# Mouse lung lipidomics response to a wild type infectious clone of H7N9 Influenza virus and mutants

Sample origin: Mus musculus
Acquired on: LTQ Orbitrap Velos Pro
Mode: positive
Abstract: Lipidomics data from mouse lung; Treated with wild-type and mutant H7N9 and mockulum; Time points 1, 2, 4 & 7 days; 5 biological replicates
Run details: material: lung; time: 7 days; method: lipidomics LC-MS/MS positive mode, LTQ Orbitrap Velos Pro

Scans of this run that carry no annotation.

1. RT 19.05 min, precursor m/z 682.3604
m/z	184.0723	393.0852	499.3375	525.1775	581.2401	623.3305	637.3019
RelativeIntensity	3	4	5	18	100	2	45

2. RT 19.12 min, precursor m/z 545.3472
m/z	279.1721	297.1781	413.2901	482.3359	486.3308	487.2383	513.2925	526.8382	527.5039	528.3945
RelativeIntensity	16	15	15	27	25	18	38	15	100	23

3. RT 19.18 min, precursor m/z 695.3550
m/z	184.0784	510.4052	571.6459	597.5176	637.5204	645.6262	662.5051	663.5735	676.7263	677.5116
RelativeIntensity	100	52	21	29	28	42	76	42	26	99

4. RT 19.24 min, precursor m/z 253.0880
m/z	151.1554	175.1182	193.0896	195.1071	197.1773	207.2460	211.0609	234.2077	235.2082	236.1143
RelativeIntensity	6	8	13	44	9	17	57	6	100	6

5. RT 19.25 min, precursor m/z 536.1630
m/z	104.1066	149.0442	167.0546	173.0799	184.0724	281.0499	299.0605	344.9749	359.0273	415.0349
RelativeIntensity	31	63	14	21	78	80	100	29	15	33

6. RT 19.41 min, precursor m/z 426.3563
m/z	255.1370	265.2290	269.1123	283.2466	297.1479	363.2948	367.2681	381.3246	408.2594	409.2693
RelativeIntensity	12	29	14	25	20	13	100	75	31	18

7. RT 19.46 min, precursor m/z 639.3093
m/z	526.2609	581.4371	582.3328	583.2270
RelativeIntensity	3	15	100	51

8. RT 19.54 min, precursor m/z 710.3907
m/z	184.0049	524.5303	525.5183	569.5469	623.1995	637.4298	638.5046	650.3822	674.4912	692.5879
RelativeIntensity	16	28	48	15	23	67	33	19	26	100

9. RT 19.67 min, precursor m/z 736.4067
m/z	184.0088	185.0484	551.5725	595.5950	637.4630	638.4949	679.4082	704.5778	718.4781	719.2422
RelativeIntensity	100	17	62	18	76	15	11	10	67	71

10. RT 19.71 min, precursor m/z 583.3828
m/z	219.1733	337.0224	338.0259	339.0273	394.0883	395.0903	470.1189	471.1211	526.1812	527.1837
RelativeIntensity	18	25	32	30	36	36	15	30	23	100

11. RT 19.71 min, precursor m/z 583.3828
m/z	219.1542	434.1734	471.2519	525.2820	526.3220	527.2106	527.8583
RelativeIntensity	33	2	2	3	33	100	4

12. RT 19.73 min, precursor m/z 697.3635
m/z	512.4610	577.7047	599.6718	603.4817	637.3413	638.3881	653.3205	659.4368	679.4202
RelativeIntensity	6	2	13	3	100	7	2	4	10

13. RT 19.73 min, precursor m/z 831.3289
m/z	96.8579	116.9675	146.8116	179.1560	184.0722	195.0350	233.1195	291.2626	525.1522	637.2542
RelativeIntensity	5	35	5	4	65	100	5	6	12	5

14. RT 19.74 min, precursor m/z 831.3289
m/z	184.0643	194.9342	645.6027	646.5889	659.4982	771.5658	795.5284	798.6085	812.5431	813.6193
RelativeIntensity	4	100	11	13	3	6	5	3	23	17

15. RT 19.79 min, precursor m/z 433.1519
m/z	215.0993	222.9777	244.9312	271.1982	279.1006	320.9735	322.8915	335.1597	377.0795	415.2769
RelativeIntensity	8	4	5	13	22	23	3	100	71	3

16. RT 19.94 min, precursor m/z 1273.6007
m/z	525.2695	581.2451	637.3329	638.1272
RelativeIntensity	15	40	100	5

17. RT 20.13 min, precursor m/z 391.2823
m/z	71.0992	113.0400	148.9561	166.9730	195.0930	250.9773	261.0534	279.0795	373.2798	374.3348
RelativeIntensity	14	33	92	22	4	16	22	100	12	2

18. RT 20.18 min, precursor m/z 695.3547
m/z	184.1079	510.7198	551.6882	621.3515	622.3794	635.5012	637.2874	663.4526	677.5160	686.4167
RelativeIntensity	68	32	38	93	47	35	56	30	100	32

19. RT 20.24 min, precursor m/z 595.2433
m/z	184.1982	454.4004	497.4972	532.5115	535.3389	537.4508	550.5862	552.7065	576.5314	577.5748
RelativeIntensity	15	24	15	16	32	21	17	14	19	100

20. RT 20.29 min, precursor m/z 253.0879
m/z	150.9991	168.9664	193.0514	194.9874	197.1897	207.1638	210.0378	211.0479	217.1237	235.1250
RelativeIntensity	3	4	17	44	11	6	5	55	14	100

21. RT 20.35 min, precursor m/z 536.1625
m/z	104.1065	149.0441	167.0545	184.0722	221.0831	281.0498	299.0603	344.9745	359.0265	415.0344
RelativeIntensity	18	53	12	39	11	70	100	25	15	43

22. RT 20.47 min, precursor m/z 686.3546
m/z	184.0287	355.2090	357.1159	429.1129	430.1536	431.1335	545.4989	546.4988	668.5459	669.5344
RelativeIntensity	100	9	11	26	19	72	7	29	14	83

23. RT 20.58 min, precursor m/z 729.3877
m/z	544.5562	546.4694	631.7469	653.5327	669.4371	670.4170	671.3507	693.5299	711.3239	712.1456
RelativeIntensity	7	5	15	4	7	19	100	5	19	6

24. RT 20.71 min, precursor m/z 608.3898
m/z	184.0100	467.4228	548.2968	563.3555	590.4270	591.3166
RelativeIntensity	100	11	3	2	16	6

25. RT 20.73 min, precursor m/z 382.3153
m/z	103.0611	175.0532	290.2110	319.1282	324.3631	337.2371	338.1133	346.3398	364.4074	365.2852
RelativeIntensity	100	43	7	7	8	28	5	8	61	17

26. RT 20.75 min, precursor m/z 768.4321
m/z	100.1118	184.0724	245.0932	283.1070	313.1189	369.1811	557.2033	613.2661	669.3286
RelativeIntensity	100	10	2	2	6	37	19	82	96

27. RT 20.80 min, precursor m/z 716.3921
m/z	184.0724	369.1809	370.1839	371.1865	558.2078	559.2090	614.2691	615.2726	670.3309	671.3348
RelativeIntensity	25	6	11	7	4	8	16	51	11	100

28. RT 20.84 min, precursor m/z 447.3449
m/z	99.1268	141.0828	163.0625	289.1207	307.1653	387.2407	402.2052	429.2554	430.2811	431.0829
RelativeIntensity	17	85	10	100	40	9	11	52	12	74

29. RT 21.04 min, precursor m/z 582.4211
m/z	441.4491	501.5536	519.4088	524.4265	525.2635	526.2397	527.3737	537.4193	564.5557	565.4833
RelativeIntensity	12	5	8	100	11	59	3	6	20	12

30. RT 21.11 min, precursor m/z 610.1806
m/z	149.0443	184.0724	185.0761	221.0833	239.0936	281.0500	285.0084	299.0605	355.0684	400.9832
RelativeIntensity	16	100	20	19	9	11	37	14	34	8
